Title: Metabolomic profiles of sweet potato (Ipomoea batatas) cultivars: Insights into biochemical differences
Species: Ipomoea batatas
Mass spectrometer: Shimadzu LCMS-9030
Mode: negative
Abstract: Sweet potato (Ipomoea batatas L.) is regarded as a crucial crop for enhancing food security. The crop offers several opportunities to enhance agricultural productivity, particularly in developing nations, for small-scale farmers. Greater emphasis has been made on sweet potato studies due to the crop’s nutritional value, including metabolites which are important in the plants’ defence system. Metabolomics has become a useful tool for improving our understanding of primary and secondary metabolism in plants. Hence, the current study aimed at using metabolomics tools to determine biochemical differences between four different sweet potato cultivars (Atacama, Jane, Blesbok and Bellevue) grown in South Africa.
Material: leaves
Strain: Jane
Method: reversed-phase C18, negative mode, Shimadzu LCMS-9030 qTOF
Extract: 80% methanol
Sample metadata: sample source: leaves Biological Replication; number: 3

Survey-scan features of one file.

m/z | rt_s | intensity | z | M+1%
132.9231 | 457 | 1.4e3 | - | -
445.5755 | 457 | 1.1e3 | - | -
481.9468 | 457 | 2.1e3 | - | -
482.7773 | 457 | 2.0e3 | - | -
408.1618 | 457 | 1.8e3 | - | -
400.1312 | 457 | 1.8e3 | 1 | 27
481.7527 | 457 | 1.5e3 | - | -
446.3606 | 457 | 3.1e3 | - | -
453.2826 | 457 | 1.6e3 | - | -
481.5422 | 457 | 1.5e3 | 1 | 50
555.6352 | 457 | 1.5e3 | - | -
445.7465 | 457 | 1.3e3 | - | -
445.5097 | 457 | 1.1e3 | - | -
987.5206 | 458 | 3.3e3 | - | -
716.3755 | 458 | 2.2e3 | - | -
481.7698 | 458 | 1.7e3 | - | -
482.0198 | 458 | 1.6e3 | - | -
484.1782 | 458 | 1.3e3 | - | -
445.6857 | 458 | 1.1e3 | - | -
482.0873 | 458 | 1.9e3 | - | -
483.6779 | 458 | 1.8e3 | 3 | 51
482.2019 | 458 | 1.7e3 | 3 | 45
557.1792 | 458 | 1.5e3 | - | -
483.8350 | 458 | 1.3e3 | - | -
484.0399 | 458 | 1.2e3 | - | -
566.1953 | 458 | 1.1e3 | - | -
966.5424 | 458 | 4.3e3 | 1 | 89
556.0941 | 458 | 3.1e3 | - | -
556.0366 | 458 | 2.4e3 | - | -
445.4717 | 458 | 1.9e3 | - | -
484.1095 | 458 | 1.3e3 | - | -
484.3635 | 458 | 1.1e3 | 3 | 107
445.3636 | 458 | 3.1e3 | - | -
619.2483 | 458 | 1.6e3 | - | -
481.9830 | 458 | 1.5e3 | 2 | 77
484.7207 | 458 | 1.2e3 | - | -
483.9317 | 458 | 1.2e3 | - | -
484.7447 | 458 | 1.1e3 | - | -
481.1315 | 459 | 1.4e3 | - | -
539.2160 | 459 | 1.1e3 | - | -
